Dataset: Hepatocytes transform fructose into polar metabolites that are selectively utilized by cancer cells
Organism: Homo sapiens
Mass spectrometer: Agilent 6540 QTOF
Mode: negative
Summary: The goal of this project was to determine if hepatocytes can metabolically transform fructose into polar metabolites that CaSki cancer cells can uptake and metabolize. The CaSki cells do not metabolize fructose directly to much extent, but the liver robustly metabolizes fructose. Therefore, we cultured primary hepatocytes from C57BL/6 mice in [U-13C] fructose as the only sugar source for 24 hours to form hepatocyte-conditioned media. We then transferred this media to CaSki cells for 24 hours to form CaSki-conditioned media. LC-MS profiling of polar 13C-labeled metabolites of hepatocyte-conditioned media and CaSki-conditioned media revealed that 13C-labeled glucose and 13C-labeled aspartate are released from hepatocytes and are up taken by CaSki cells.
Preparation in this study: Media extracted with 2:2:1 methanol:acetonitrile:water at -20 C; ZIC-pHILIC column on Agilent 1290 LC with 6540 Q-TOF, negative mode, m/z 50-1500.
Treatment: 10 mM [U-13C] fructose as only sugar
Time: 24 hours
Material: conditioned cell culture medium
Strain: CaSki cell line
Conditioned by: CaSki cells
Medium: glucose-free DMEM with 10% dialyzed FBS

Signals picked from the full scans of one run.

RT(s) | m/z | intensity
389 | 238.997 | 1.4e3
389 | 231.000 | 1.1e3
389 | 181.038 | 9.9e2
389 | 318.721 | 9.1e2
389 | 158.995 | 7.9e2
389 | 347.134 | 7.2e2
389 | 408.629 | 6.8e2
389 | 390.660 | 6.1e2
389 | 594.970 | 5.7e2
390 | 137.038 | 1.6e3
390 | 326.029 | 1.6e3
390 | 243.023 | 1.3e3
390 | 257.944 | 9.5e2
391 | 133.052 | 1.9e3
391 | 134.043 | 1.9e3
391 | 330.034 | 1.2e3
391 | 294.178 | 9.1e2
391 | 1020.317 | 7.9e2
391 | 242.016 | 7.0e2
391 | 305.090 | 6.9e2
391 | 337.000 | 6.0e2
392 | 161.055 | 1.4e3
392 | 333.114 | 1.3e3
392 | 412.146 | 1.2e3
392 | 219.051 | 1.1e3
392 | 270.077 | 1.0e3
392 | 323.078 | 9.5e2
392 | 180.841 | 6.4e2
392 | 217.111 | 6.3e2
393 | 483.124 | 1.2e3
393 | 236.058 | 8.7e2
393 | 282.990 | 7.9e2
393 | 240.997 | 6.0e2
393 | 248.894 | 5.7e2
394 | 290.993 | 5.9e2
395 | 167.839 | 1.6e3
395 | 171.835 | 1.5e3
395 | 257.941 | 1.2e3
395 | 195.813 | 8.0e2
395 | 227.207 | 7.7e2
395 | 120.951 | 6.6e2
396 | 182.992 | 1.9e3
396 | 296.990 | 7.8e2
396 | 370.920 | 6.9e2
396 | 644.962 | 5.8e2
397 | 294.076 | 1.2e3
397 | 490.969 | 1.1e3
398 | 129.057 | 6.5e2
398 | 241.220 | 5.9e2
399 | 982.004 | 8.2e2
399 | 158.910 | 5.5e2
400 | 260.909 | 8.1e2
400 | 243.036 | 5.9e2
401 | 140.983 | 8.4e2
401 | 944.945 | 5.9e2
403 | 143.108 | 6.2e2
404 | 329.108 | 1.0e3
404 | 325.189 | 8.6e2
404 | 295.080 | 7.7e2
404 | 167.970 | 7.6e2
404 | 200.907 | 6.1e2
405 | 238.980 | 1.8e3
405 | 494.973 | 9.2e2
405 | 131.988 | 7.8e2
405 | 322.119 | 7.1e2
405 | 138.941 | 6.7e2
406 | 350.871 | 1.4e3
406 | 325.127 | 1.3e3
406 | 117.961 | 1.3e3
406 | 135.947 | 9.1e2
406 | 127.899 | 8.9e2
406 | 324.126 | 8.7e2
406 | 544.970 | 7.2e2
406 | 104.040 | 6.8e2
407 | 214.839 | 9.6e2
407 | 137.038 | 8.9e2
407 | 121.031 | 7.8e2
407 | 191.006 | 7.6e2
407 | 223.802 | 7.5e2
407 | 157.127 | 5.7e2
408 | 321.118 | 1.5e3
408 | 284.271 | 1.4e3
408 | 261.007 | 8.7e2
408 | 115.000 | 7.9e2
408 | 594.177 | 6.7e2
409 | 147.960 | 1.4e3
409 | 95.984 | 1.2e3
409 | 57.034 | 6.2e2
410 | 644.970 | 6.6e2
411 | 212.837 | 8.9e2
411 | 240.999 | 7.1e2
412 | 178.846 | 7.4e2
412 | 424.196 | 7.1e2
413 | 140.989 | 9.0e2
413 | 544.979 | 7.2e2
413 | 282.092 | 6.2e2
413 | 173.053 | 5.6e2
413 | 265.006 | 5.4e2
414 | 139.987 | 1.3e3
414 | 183.071 | 1.2e3
414 | 170.060 | 1.1e3
414 | 273.097 | 8.7e2
415 | 165.970 | 1.3e3
415 | 161.043 | 1.2e3
415 | 131.985 | 8.6e2
415 | 261.011 | 7.5e2
415 | 594.964 | 6.4e2
415 | 158.911 | 6.4e2
415 | 129.054 | 6.0e2
415 | 125.049 | 5.4e2
416 | 309.107 | 1.6e3
416 | 114.999 | 9.7e2
416 | 101.059 | 8.1e2
416 | 114.054 | 7.6e2
416 | 130.088 | 7.4e2
416 | 130.965 | 7.2e2
416 | 281.250 | 7.1e2
416 | 438.960 | 6.6e2
416 | 303.119 | 5.7e2
417 | 280.988 | 1.0e3
417 | 77.015 | 9.1e2
417 | 176.845 | 5.6e2
418 | 269.052 | 9.2e2
418 | 329.109 | 7.7e2
419 | 324.984 | 1.2e3
419 | 117.958 | 7.9e2
419 | 149.005 | 7.5e2
419 | 290.996 | 7.3e2
419 | 98.024 | 5.7e2
419 | 594.975 | 5.4e2
420 | 437.805 | 7.8e2
420 | 372.169 | 7.5e2
420 | 288.981 | 7.2e2
420 | 304.135 | 5.9e2
421 | 250.077 | 1.3e3
421 | 106.006 | 1.2e3
421 | 102.048 | 1.1e3
421 | 58.030 | 9.6e2
421 | 221.797 | 8.5e2
421 | 265.005 | 8.1e2
421 | 337.017 | 6.5e2
421 | 100.086 | 6.4e2
421 | 390.988 | 5.8e2
421 | 139.047 | 5.6e2
422 | 105.123 | 1.5e3
422 | 215.039 | 1.5e3
422 | 211.077 | 1.2e3
422 | 143.024 | 1.2e3
422 | 383.025 | 9.1e2
422 | 411.117 | 9.1e2
422 | 95.064 | 8.0e2
422 | 156.068 | 7.8e2
422 | 273.105 | 6.2e2
422 | 152.002 | 6.2e2
423 | 153.061 | 1.8e3
423 | 114.021 | 1.4e3
423 | 158.993 | 1.4e3
423 | 76.039 | 1.4e3
423 | 60.016 | 1.3e3
423 | 121.034 | 1.1e3
423 | 117.962 | 9.3e2
423 | 981.991 | 7.7e2
423 | 206.056 | 7.5e2
423 | 217.035 | 7.4e2
424 | 289.058 | 1.8e3
424 | 257.006 | 8.5e2
424 | 282.986 | 6.6e2
424 | 101.969 | 6.5e2
425 | 564.236 | 1.9e3
425 | 187.016 | 1.3e3
425 | 408.117 | 1.1e3
425 | 497.261 | 8.5e2
425 | 125.055 | 8.3e2
425 | 300.103 | 7.7e2
425 | 107.047 | 7.1e2
425 | 387.006 | 7.1e2
425 | 455.068 | 6.8e2
425 | 445.090 | 6.5e2
425 | 303.135 | 5.9e2
425 | 63.031 | 5.8e2
425 | 86.051 | 5.6e2
426 | 287.051 | 1.8e3
426 | 248.203 | 1.8e3
426 | 161.048 | 1.2e3
426 | 411.124 | 1.0e3
426 | 511.267 | 8.9e2
426 | 312.989 | 6.2e2
426 | 278.119 | 5.5e2
427 | 396.170 | 1.8e3
427 | 325.190 | 1.0e3
427 | 87.027 | 9.8e2
427 | 485.342 | 7.1e2
428 | 120.056 | 1.5e3
428 | 104.058 | 1.3e3
428 | 214.837 | 1.1e3
428 | 360.132 | 8.1e2
428 | 562.884 | 7.5e2
428 | 231.086 | 7.0e2
428 | 451.233 | 6.1e2
429 | 399.001 | 1.5e3
429 | 154.165 | 1.2e3
429 | 329.104 | 1.1e3
429 | 75.001 | 8.2e2
429 | 511.275 | 7.3e2
429 | 532.096 | 7.1e2
429 | 535.103 | 6.9e2
429 | 282.086 | 6.2e2
429 | 100.088 | 6.0e2
429 | 360.986 | 5.8e2
429 | 442.063 | 5.6e2
430 | 237.128 | 8.9e2
430 | 254.003 | 7.9e2
430 | 290.995 | 6.1e2
431 | 143.022 | 9.6e2
431 | 475.139 | 8.3e2
431 | 331.012 | 8.2e2
431 | 104.000 | 8.0e2
431 | 227.209 | 8.0e2
431 | 395.111 | 7.9e2
431 | 544.969 | 7.4e2
431 | 88.989 | 5.7e2
431 | 62.075 | 5.5e2
432 | 311.069 | 1.7e3
432 | 373.169 | 1.6e3
432 | 480.268 | 1.4e3
432 | 405.107 | 1.3e3
432 | 424.203 | 1.3e3
432 | 139.010 | 8.8e2
432 | 364.148 | 8.2e2
432 | 87.022 | 7.7e2
432 | 406.119 | 7.7e2
432 | 327.102 | 7.1e2
432 | 430.067 | 6.7e2
432 | 231.082 | 6.4e2
432 | 475.016 | 6.3e2
432 | 582.206 | 6.1e2
432 | 322.987 | 6.0e2
433 | 179.058 | 1.2e3
433 | 133.017 | 9.7e2
433 | 212.836 | 9.5e2
433 | 406.112 | 8.2e2
433 | 195.048 | 7.7e2
433 | 459.039 | 7.4e2
433 | 59.013 | 6.8e2
433 | 259.016 | 6.8e2
433 | 170.995 | 6.6e2
433 | 594.964 | 6.1e2
433 | 426.091 | 6.1e2
434 | 106.006 | 1.1e3
434 | 383.128 | 9.7e2
434 | 321.114 | 9.6e2
434 | 333.129 | 7.6e2
434 | 497.252 | 5.5e2
435 | 287.047 | 1.6e3
435 | 169.082 | 1.4e3
435 | 437.055 | 1.3e3
435 | 982.004 | 1.1e3
435 | 421.082 | 1.1e3
435 | 391.157 | 9.8e2
435 | 102.047 | 8.7e2
435 | 171.070 | 8.5e2
435 | 354.171 | 8.1e2
435 | 400.098 | 7.9e2
435 | 265.014 | 6.6e2
435 | 258.015 | 6.6e2
435 | 598.183 | 6.4e2
435 | 412.188 | 5.6e2
435 | 389.148 | 5.6e2
436 | 202.052 | 1.8e3
436 | 188.986 | 1.6e3
436 | 325.186 | 9.0e2
436 | 140.988 | 8.1e2
436 | 120.053 | 7.8e2
436 | 321.120 | 6.4e2
437 | 230.987 | 1.1e3
437 | 162.077 | 9.6e2
437 | 331.007 | 7.8e2
437 | 168.060 | 7.1e2
437 | 408.119 | 7.0e2
437 | 113.030 | 5.8e2
438 | 104.040 | 1.3e3
438 | 288.062 | 1.1e3
438 | 258.011 | 7.2e2
438 | 644.961 | 5.7e2
439 | 191.009 | 8.9e2
439 | 117.959 | 8.7e2
439 | 175.057 | 8.1e2
439 | 435.807 | 7.2e2
439 | 340.989 | 6.6e2
439 | 425.213 | 5.9e2
440 | 294.186 | 1.0e3
440 | 173.079 | 7.3e2
440 | 98.027 | 5.8e2
440 | 115.076 | 5.7e2
440 | 426.846 | 5.6e2
440 | 383.025 | 5.5e2
441 | 128.033 | 1.2e3
441 | 140.074 | 1.1e3
441 | 437.148 | 9.1e2
441 | 338.975 | 7.1e2
442 | 373.188 | 1.5e3
442 | 390.986 | 6.9e2
442 | 223.804 | 6.8e2
442 | 276.105 | 6.7e2
442 | 461.902 | 6.1e2
443 | 214.834 | 1.2e3
443 | 180.843 | 5.4e2
444 | 273.094 | 9.7e2
444 | 116.071 | 8.8e2
444 | 135.948 | 8.2e2
444 | 338.909 | 7.4e2
444 | 699.612 | 5.6e2
445 | 284.271 | 1.2e3
445 | 138.940 | 6.8e2
446 | 121.034 | 8.7e2
446 | 57.034 | 7.2e2
446 | 87.007 | 5.7e2
447 | 162.953 | 1.8e3
447 | 178.844 | 1.2e3
447 | 133.014 | 9.4e2
447 | 175.061 | 8.2e2
447 | 176.849 | 7.0e2
448 | 212.913 | 8.7e2
448 | 544.973 | 7.7e2
448 | 227.204 | 7.6e2
448 | 341.145 | 5.5e2
449 | 294.182 | 1.1e3
449 | 435.808 | 7.0e2
449 | 149.007 | 6.7e2
450 | 161.046 | 1.2e3
450 | 147.034 | 1.1e3
450 | 544.966 | 7.8e2
450 | 119.036 | 7.5e2
450 | 200.908 | 6.6e2
450 | 392.142 | 6.1e2
450 | 265.008 | 5.8e2
451 | 256.238 | 1.3e3
451 | 490.969 | 1.0e3
451 | 169.097 | 9.3e2
451 | 225.061 | 8.0e2
452 | 294.075 | 8.3e2
452 | 395.142 | 7.2e2
452 | 437.813 | 6.0e2
453 | 387.162 | 7.8e2
454 | 324.980 | 1.5e3
454 | 247.073 | 1.1e3
454 | 317.134 | 1.1e3
454 | 127.899 | 8.5e2
454 | 135.034 | 7.5e2
454 | 105.935 | 6.2e2
454 | 238.927 | 5.5e2
455 | 138.945 | 8.3e2
455 | 314.113 | 6.8e2
456 | 256.240 | 1.5e3
456 | 200.943 | 6.6e2
457 | 294.180 | 1.0e3
457 | 220.889 | 1.0e3
457 | 437.806 | 8.7e2
457 | 170.999 | 8.7e2
457 | 158.992 | 7.8e2
457 | 428.837 | 6.0e2
458 | 161.952 | 8.7e2
458 | 330.119 | 6.3e2
458 | 116.070 | 5.9e2
459 | 212.838 | 1.1e3
459 | 103.007 | 7.9e2
459 | 216.835 | 5.9e2
460 | 250.084 | 1.2e3
460 | 186.092 | 1.1e3
460 | 117.961 | 8.5e2
460 | 204.917 | 8.2e2
460 | 304.136 | 5.6e2
461 | 380.164 | 1.8e3
461 | 220.894 | 9.6e2
461 | 171.065 | 5.5e2
462 | 375.150 | 8.8e2
462 | 490.975 | 8.4e2
462 | 150.094 | 8.2e2
462 | 257.942 | 7.9e2
462 | 314.119 | 7.3e2
462 | 329.110 | 6.3e2
462 | 488.973 | 5.5e2
463 | 114.937 | 1.8e3
463 | 117.050 | 1.3e3
463 | 217.053 | 9.2e2
463 | 375.144 | 9.1e2
463 | 438.965 | 8.6e2
463 | 383.173 | 8.3e2
463 | 227.204 | 7.2e2
463 | 589.119 | 6.4e2
463 | 171.006 | 6.1e2
463 | 395.983 | 5.5e2
464 | 250.089 | 1.8e3
464 | 165.042 | 1.4e3
464 | 212.913 | 1.2e3
464 | 161.047 | 1.0e3
464 | 544.974 | 9.5e2
464 | 373.172 | 5.9e2
464 | 241.001 | 5.6e2
465 | 214.836 | 1.2e3
